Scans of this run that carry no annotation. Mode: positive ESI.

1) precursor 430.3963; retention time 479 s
311.301 100
312.304 21
381.321 3
427.343 8
428.326 5
430.399 11

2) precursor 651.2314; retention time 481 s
337.111 100
338.114 20
343.200 14
344.205 11
361.210 7
362.215 7
649.455 3

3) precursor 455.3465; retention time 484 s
95.088 1
107.085 1
109.103 1
120.083 3
121.104 1
133.103 1
135.121 1
145.104 1
147.120 1
149.136 1
161.135 1
166.090 1
173.135 1
175.152 2
187.153 1
193.163 1
215.147 1
233.158 1
403.339 1
419.334 1
421.353 13
422.359 3
437.347 5
438.354 2
439.363 4
440.367 1
453.333 1
455.346 100

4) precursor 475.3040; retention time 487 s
139.005 4
147.118 4
251.050 93
252.053 9
307.114 100
308.117 21
363.177 94
364.180 23
365.184 4
419.242 10
472.344 6
473.330 4

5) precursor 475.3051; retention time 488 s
139.004 7
147.118 4
157.016 4
251.051 95
252.056 16
307.115 100
308.118 23
363.178 89
364.183 20
419.245 9
454.345 7
472.346 8
473.328 6

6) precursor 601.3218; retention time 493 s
159.022 1
177.032 2
179.071 10
197.082 1
215.048 1
259.039 12
260.040 1
315.103 33
316.106 5
371.128 1
415.120 1
427.195 1
443.189 3
445.207 2
471.184 9
472.187 2
499.252 11
500.255 3
501.267 4
502.271 1
527.247 15
528.249 4
545.258 15
546.264 4
599.426 2
601.322 100

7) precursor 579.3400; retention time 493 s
152.997 6
162.981 7
180.993 48
191.014 4
199.004 10
216.993 7
219.009 7
235.005 35
236.009 3
237.057 9
244.989 22
263.000 100
264.004 8
275.072 3
281.011 6
291.068 4
293.121 3
319.064 14
375.128 6
393.138 6
449.202 7

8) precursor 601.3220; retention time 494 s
159.021 1
177.032 3
179.071 13
241.028 2
259.039 16
260.042 2
315.103 38
316.106 5
371.131 1
397.111 1
415.121 1
425.180 1
427.192 2
443.190 4
445.204 2
471.183 10
472.188 2
489.195 1
499.251 12
500.255 3
501.268 5
527.247 16
528.251 5
545.258 15
546.263 4
547.264 1
599.422 1
601.322 100

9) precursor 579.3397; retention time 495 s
152.997 6
162.982 8
180.993 48
199.004 9
216.994 8
219.009 9
235.004 34
237.056 10
244.989 20
263.000 100
264.003 8
281.011 3
291.068 3
293.120 3
319.064 14
375.127 5
393.136 5
449.202 8

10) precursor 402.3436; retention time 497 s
103.057 3
105.037 9
121.067 100
122.071 11
138.093 18
311.299 4
363.225 5
399.316 10
400.316 12
402.341 13

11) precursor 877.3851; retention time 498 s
89.062 2
133.086 2
134.089 1
145.072 1
147.051 2
177.118 1
285.013 1
286.021 1
287.013 2
355.078 7
356.077 9
357.072 10
358.072 4
359.072 1
374.086 1
375.089 1
543.323 1
873.596 2
874.426 1
874.562 1
874.605 1
875.439 1
875.597 2
877.386 100

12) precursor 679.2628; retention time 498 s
337.110 45
338.115 8
365.142 100
366.146 24

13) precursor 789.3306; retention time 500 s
133.089 1
147.049 2
184.077 15
185.078 1
285.014 1
286.017 1
287.011 1
337.112 1
355.077 4
356.077 6
357.075 9
358.076 3
359.068 1
365.144 1
375.090 1
471.342 1
475.327 1
787.517 1
787.556 1
789.332 100

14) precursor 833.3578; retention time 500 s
89.061 1
133.089 2
146.071 1
147.049 2
149.047 1
177.113 1
184.077 8
235.102 1
285.017 1
286.013 1
287.012 1
337.109 1
355.075 5
356.078 7
357.075 10
358.076 3
359.073 1
365.141 1
375.088 1
399.117 1
521.357 1
829.549 1
830.402 1
830.506 1
830.572 2
831.415 1
831.547 2
833.359 100

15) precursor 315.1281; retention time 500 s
105.035 35
149.062 100
150.065 11

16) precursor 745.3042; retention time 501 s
89.061 1
133.088 1
147.049 2
184.076 1
191.075 1
285.018 1
286.009 1
287.013 1
355.076 2
356.078 3
357.075 8
358.075 3
359.073 1
375.083 1
743.511 1
745.305 100

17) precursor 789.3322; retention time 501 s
89.059 1
133.087 1
147.049 2
184.076 27
185.082 1
337.112 2
355.076 3
356.077 5
357.075 10
358.077 3
359.071 1
445.243 1
786.564 1
787.452 1
787.516 2
789.333 100

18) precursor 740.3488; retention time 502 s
133.087 5
145.070 5
147.050 17
191.076 5
195.053 6
285.014 11
286.015 3
355.075 100
356.077 35
357.075 18
358.075 4
373.084 6

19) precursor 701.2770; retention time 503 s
133.087 1
145.070 1
147.050 1
337.109 1
355.074 1
356.076 2
357.075 4
358.074 2
699.472 1
701.277 100

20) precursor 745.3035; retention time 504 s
89.061 1
133.088 2
147.047 1
148.055 1
184.077 6
227.137 1
337.112 3
355.077 2
356.075 4
357.074 8
358.074 4
360.084 1
365.141 1
426.320 1
429.272 1
433.334 1
603.545 1
742.511 2
743.506 3
745.304 100

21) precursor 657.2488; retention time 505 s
145.069 1
147.049 1
287.013 1
337.108 3
338.117 2
339.115 2
339.299 1
340.123 2
356.074 2
357.073 2
359.060 1
654.453 1
654.501 1
655.461 4
657.249 100

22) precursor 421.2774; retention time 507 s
71.087 4
81.071 4
85.102 5
95.088 6
98.985 47
109.101 9
121.105 4
123.115 4
134.986 5
152.997 12
155.012 100
156.019 6
162.984 11
163.149 5
173.023 4
180.992 29
199.001 7
331.218 7

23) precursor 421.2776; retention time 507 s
81.072 5
85.103 6
95.089 9
97.103 4
98.986 50
109.103 10
123.122 6
134.988 3
152.996 8
155.013 100
156.016 5
162.983 4
180.992 16
331.220 5

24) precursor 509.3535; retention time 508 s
125.099 4
133.083 4
449.338 4
465.340 8
506.369 5
507.334 21
507.373 21
509.353 100

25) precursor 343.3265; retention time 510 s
83.086 3
105.035 100
106.037 7
163.078 95
164.082 10
284.297 8
324.330 13

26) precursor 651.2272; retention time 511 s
184.076 23
309.282 12
337.110 100
338.112 23
365.306 9
371.231 3
648.461 4
649.467 9

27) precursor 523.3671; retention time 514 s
109.105 1
125.096 1
171.104 1
184.077 1
189.122 1
209.082 3
211.097 13
212.100 2
239.244 1
245.144 1
265.109 1
267.091 1
267.123 5
268.128 1
309.284 2
310.283 1
313.216 1
313.277 8
314.280 2
335.274 1
337.113 1
350.383 4
368.393 1
520.385 1
521.352 14
523.367 100

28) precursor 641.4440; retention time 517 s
95.087 1
117.092 3
125.098 1
140.072 5
149.061 3
157.104 1
157.124 1
175.135 3
186.127 1
189.118 1
233.179 1
255.163 1
283.261 1
305.163 3
313.201 1
337.110 2
339.227 1
365.345 1
389.256 3
447.299 4
505.352 2
563.389 1
621.429 2
638.427 3
638.508 2
638.932 1
639.444 3
641.444 100

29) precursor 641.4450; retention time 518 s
115.077 1
117.094 4
149.063 2
157.109 1
175.136 1
227.126 1
233.178 1
283.270 2
305.163 2
313.203 2
325.203 1
331.213 1
337.112 2
365.343 2
389.251 3
439.356 1
447.297 3
448.311 1
505.338 2
506.345 1
561.363 1
563.383 1
621.426 2
638.449 3
638.950 1
639.379 1
639.456 4
641.445 100

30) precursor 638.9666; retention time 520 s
89.063 28
115.075 40
117.094 67
140.070 51
157.103 38
175.134 33
186.128 31
199.137 29
255.171 31
283.265 43
305.164 28
325.205 41
337.109 34
339.259 55
365.348 37
389.249 57
447.300 45
505.341 42
563.382 31
621.426 41
635.455 76
635.489 86
636.459 54
636.503 53
637.397 57
637.446 100

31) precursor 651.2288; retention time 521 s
184.076 17
337.109 100
338.112 22

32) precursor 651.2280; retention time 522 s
184.076 15
337.109 100
338.113 19

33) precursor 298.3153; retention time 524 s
84.084 3
102.091 7
256.268 60
257.271 15
298.314 100

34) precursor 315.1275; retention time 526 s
105.035 30
149.062 100
150.066 11

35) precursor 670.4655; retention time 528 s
81.032 1
99.083 1
117.092 3
157.107 1
175.136 3
184.076 1
186.127 1
215.150 1
233.179 2
283.270 1
291.223 1
311.297 1
313.202 1
331.212 1
371.191 1
371.241 1
389.254 2
447.301 2
505.338 2
506.345 1
563.385 3
621.430 2
667.479 2
667.521 3
668.411 1
668.488 1
668.525 1
670.466 100

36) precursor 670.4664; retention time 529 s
117.092 3
157.106 1
175.136 3
186.128 1
215.150 1
233.179 1
255.161 1
283.269 1
311.303 1
313.203 1
331.213 1
371.247 1
389.258 3
390.264 1
407.211 1
447.301 2
448.306 1
505.342 2
563.386 2
564.373 1
621.429 2
667.094 1
667.449 1
667.517 3
667.956 1
668.451 1
668.516 1
670.466 100

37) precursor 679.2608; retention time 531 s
337.110 45
338.112 9
365.142 100
366.144 18
367.149 3

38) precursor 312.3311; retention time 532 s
88.076 16
95.052 2
105.035 25
149.062 50
150.063 3
270.283 2
310.319 4
312.331 100

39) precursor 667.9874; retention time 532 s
117.093 65
157.103 23
175.134 39
186.124 19
233.178 18
255.164 15
283.264 27
313.203 27
331.218 30
337.112 28
351.127 16
365.139 17
389.258 51
390.262 32
447.297 22
448.300 13
505.345 43
563.382 20
621.433 34
664.475 24
665.500 100
666.461 25

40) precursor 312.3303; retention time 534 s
88.076 10
105.034 29
149.062 69
150.065 4
312.331 100

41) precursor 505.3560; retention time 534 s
461.337 12
503.386 4
505.355 100

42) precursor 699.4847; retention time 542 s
87.044 1
99.081 1
115.075 1
117.093 4
157.106 2
175.134 2
186.126 2
233.178 2
255.157 1
291.219 1
313.202 1
331.211 2
371.242 1
389.256 3
390.257 1
445.283 1
447.295 4
448.300 2
505.337 3
506.340 1
563.380 3
564.385 1
621.424 2
679.466 2
696.464 1
697.471 1
697.528 1
699.485 100

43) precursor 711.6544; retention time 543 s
87.046 4
108.087 11
115.077 5
117.091 12
137.110 6
166.130 7
175.137 10
195.149 5
260.244 6
365.138 17
366.140 14
367.141 3
367.322 100
368.324 31
505.340 5
532.481 3
708.404 4
708.497 5
709.478 6
709.527 14

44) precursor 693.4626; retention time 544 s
99.080 5
117.093 14
157.103 6
157.125 5
175.135 12
184.077 13
186.124 5
233.181 10
309.280 10
311.292 6
313.207 8
379.362 6
389.254 10
429.293 4
445.278 4
447.297 15
505.349 12
510.495 8
511.498 5
528.501 5
563.376 12
564.378 5
621.434 6
679.464 14
690.466 9
691.446 15
691.552 6
693.460 100

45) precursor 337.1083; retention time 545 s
256.268 8
298.313 26
299.315 4
335.186 7
335.307 2
337.108 100

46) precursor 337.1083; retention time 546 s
256.267 7
298.315 12
335.188 6
337.107 100

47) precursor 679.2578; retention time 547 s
337.108 50
338.111 11
365.140 100
366.145 25
367.147 4
677.467 3

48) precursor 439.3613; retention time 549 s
95.084 7
109.102 11
121.101 7
233.153 6
287.239 7
437.242 5
439.363 100

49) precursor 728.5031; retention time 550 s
115.077 1
117.093 4
157.105 1
157.123 1
175.134 4
186.124 2
215.145 1
233.177 1
313.205 1
331.211 1
371.242 1
389.254 3
429.287 1
447.296 3
505.338 3
563.379 3
564.379 1
591.540 1
621.419 2
679.471 2
724.977 4
725.503 15
725.840 11
725.980 1
726.175 9
726.510 6
726.841 2
728.506 100

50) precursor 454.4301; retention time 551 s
236.239 4
252.271 10
264.272 100
265.275 19
270.319 3
282.281 13

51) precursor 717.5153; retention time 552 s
59.050 12
99.081 28
108.087 19
115.076 28
117.091 100
157.106 38
157.124 43
175.134 79
184.076 18
186.126 27
233.177 45
291.218 15
313.203 34
331.213 31
371.244 16
389.256 74
390.259 19
409.274 14
429.289 15
447.295 82
448.301 20
505.339 71
506.340 15
554.377 13
563.380 63
621.422 48
622.424 17
679.470 43

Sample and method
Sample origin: Homo sapiens
MS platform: maXis
Preparation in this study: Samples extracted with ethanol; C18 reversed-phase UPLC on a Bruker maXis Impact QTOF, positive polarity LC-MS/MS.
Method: C18 RP-UPLC maXis Impact positive mode
Material: feces
Clinical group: healthy late preterm infant
Tags: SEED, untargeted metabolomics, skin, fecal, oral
